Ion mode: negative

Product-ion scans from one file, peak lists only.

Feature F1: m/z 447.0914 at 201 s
[447.0916] 999

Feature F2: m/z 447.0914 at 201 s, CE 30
[96.8610] 255;
[255.0274] 451;
[284.0299] 696;
[447.0952] 999

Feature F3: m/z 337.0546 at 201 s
[321.0600] 361;
[322.0630] 53;
[337.0547] 999

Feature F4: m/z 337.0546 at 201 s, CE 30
[85.0268] 913;
[129.0162] 999;
[145.0267] 442;
[173.0054] 556;
[337.0531] 399

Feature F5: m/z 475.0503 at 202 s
[475.0506] 999

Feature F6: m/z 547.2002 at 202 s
[547.2013] 999

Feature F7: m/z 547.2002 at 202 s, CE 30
[72.5206] 685;
[96.8612] 999

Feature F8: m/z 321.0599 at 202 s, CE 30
[96.8621] 209;
[159.0267] 999

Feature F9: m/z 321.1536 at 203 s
[321.1536] 999

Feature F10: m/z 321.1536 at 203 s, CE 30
[59.0117] 321;
[71.0113] 289;
[89.0214] 266;
[101.0217] 155;
[113.0213] 203;
[119.0315] 120;
[141.0161] 117;
[141.0888] 203;
[159.0268] 999

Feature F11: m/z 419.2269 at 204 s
[419.2274] 999

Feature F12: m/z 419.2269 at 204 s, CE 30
[72.5297] 407;
[96.8612] 999

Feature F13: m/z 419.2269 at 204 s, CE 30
[72.8955] 660;
[96.8587] 999

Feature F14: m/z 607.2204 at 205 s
[519.1846] 633;
[520.1879] 184;
[521.1949] 26;
[607.2211] 999

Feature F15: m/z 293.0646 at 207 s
[289.0696] 36;
[293.0648] 999

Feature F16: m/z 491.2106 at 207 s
[417.0814] 999;
[418.0838] 195;
[419.0846] 25;
[485.0690] 22;
[491.2106] 29

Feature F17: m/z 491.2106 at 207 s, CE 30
[72.4802] 715;
[96.8621] 999

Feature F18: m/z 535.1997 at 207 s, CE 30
[72.3506] 999;
[96.8568] 579;
[96.8635] 599

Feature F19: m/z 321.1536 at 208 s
[303.0262] 9;
[309.0173] 6;
[311.0138] 8;
[315.0114] 58;
[316.0158] 7;
[321.1537] 999

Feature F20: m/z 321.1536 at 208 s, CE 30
[59.0115] 999;
[71.0114] 880;
[89.0213] 886;
[96.8581] 848;
[101.0217] 612;
[113.0215] 500;
[119.0322] 365;
[141.0891] 920;
[159.0272] 526

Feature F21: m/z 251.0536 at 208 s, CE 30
[135.0422] 176;
[161.0212] 999;
[179.0313] 425;
[221.0431] 131;
[251.0538] 337

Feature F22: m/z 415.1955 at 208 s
[251.0538] 144;
[252.0574] 8;
[321.0597] 64;
[322.0624] 9;
[353.0857] 198;
[354.0883] 33;
[415.1961] 999

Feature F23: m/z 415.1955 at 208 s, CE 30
[73.3325] 729;
[96.8582] 999

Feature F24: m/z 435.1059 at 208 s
[315.0114] 58;
[321.1537] 999;
[322.1567] 104;
[365.1793] 57;
[435.1063] 377

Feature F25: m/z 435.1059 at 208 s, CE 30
[96.8578] 359;
[217.0116] 348;
[341.0635] 999;
[435.1065] 605

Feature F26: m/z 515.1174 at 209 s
[514.1109] 17;
[515.1180] 999

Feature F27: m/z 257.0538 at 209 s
[257.0538] 999

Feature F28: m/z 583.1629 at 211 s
[371.1331] 999;
[372.1366] 160;
[373.1382] 31;
[583.1629] 991

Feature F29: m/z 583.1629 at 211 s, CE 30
[72.6794] 629;
[96.8577] 999

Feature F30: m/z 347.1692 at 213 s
[347.1696] 999

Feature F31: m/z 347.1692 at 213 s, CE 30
[59.0116] 402;
[71.0115] 414;
[89.0217] 359;
[347.1709] 999

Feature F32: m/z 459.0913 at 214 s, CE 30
[96.8584] 636;
[135.0272] 999;
[297.0603] 411

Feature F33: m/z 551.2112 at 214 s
[459.0913] 471;
[460.0939] 92;
[551.2116] 999

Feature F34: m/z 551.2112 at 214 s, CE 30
[72.4118] 898;
[96.8623] 999

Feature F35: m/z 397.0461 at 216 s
[395.0348] 22;
[397.0463] 999

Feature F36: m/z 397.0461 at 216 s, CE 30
[397.0468] 999

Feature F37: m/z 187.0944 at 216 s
[187.0944] 999

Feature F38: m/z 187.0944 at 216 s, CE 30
[72.7560] 120;
[96.8569] 155;
[125.0938] 999;
[187.0947] 602

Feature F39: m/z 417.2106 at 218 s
[417.2112] 999

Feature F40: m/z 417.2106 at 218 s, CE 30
[72.2488] 943;
[96.8560] 489;
[96.8630] 999

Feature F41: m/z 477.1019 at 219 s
[477.1017] 999

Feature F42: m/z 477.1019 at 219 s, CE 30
[96.8602] 529;
[153.0163] 999;
[301.0327] 449

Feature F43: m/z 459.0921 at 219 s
[457.0761] 61;
[459.0926] 999

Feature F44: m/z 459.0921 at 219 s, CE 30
[75.0065] 77;
[96.8574] 163;
[96.8643] 83;
[135.0269] 999;
[179.0315] 86;
[297.0593] 351

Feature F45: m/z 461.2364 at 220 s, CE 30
[93.0317] 140;
[135.0273] 35;
[135.0425] 30;
[137.0215] 999;
[161.0212] 178;
[179.0315] 40;
[221.0431] 21;
[285.0379] 27;
[299.0696] 28;
[323.0751] 318

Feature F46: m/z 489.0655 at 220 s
[489.0658] 999

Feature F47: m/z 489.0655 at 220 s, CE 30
[299.9909] 878;
[315.0119] 999;
[489.0652] 766

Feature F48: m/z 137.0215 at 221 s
[137.0216] 999

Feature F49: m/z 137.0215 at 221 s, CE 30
[93.0318] 999;
[137.0217] 169

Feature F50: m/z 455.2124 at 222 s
[409.2054] 13;
[445.1823] 12;
[455.2124] 999

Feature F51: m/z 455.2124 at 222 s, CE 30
[277.1622] 202;
[409.2049] 999

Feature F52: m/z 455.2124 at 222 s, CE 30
[72.3856] 562;
[72.3900] 495;
[96.8629] 999

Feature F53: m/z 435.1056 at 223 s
[417.2110] 999;
[418.2132] 155;
[435.1061] 157

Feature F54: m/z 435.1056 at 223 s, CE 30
[341.0649] 999

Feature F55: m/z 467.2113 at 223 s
[467.2114] 999

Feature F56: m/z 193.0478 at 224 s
[193.0480] 999

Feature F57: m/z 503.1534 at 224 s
[503.1537] 999

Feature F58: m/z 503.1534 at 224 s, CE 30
[161.0205] 999

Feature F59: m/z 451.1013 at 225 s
[451.1021] 999

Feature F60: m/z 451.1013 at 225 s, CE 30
[217.0125] 999
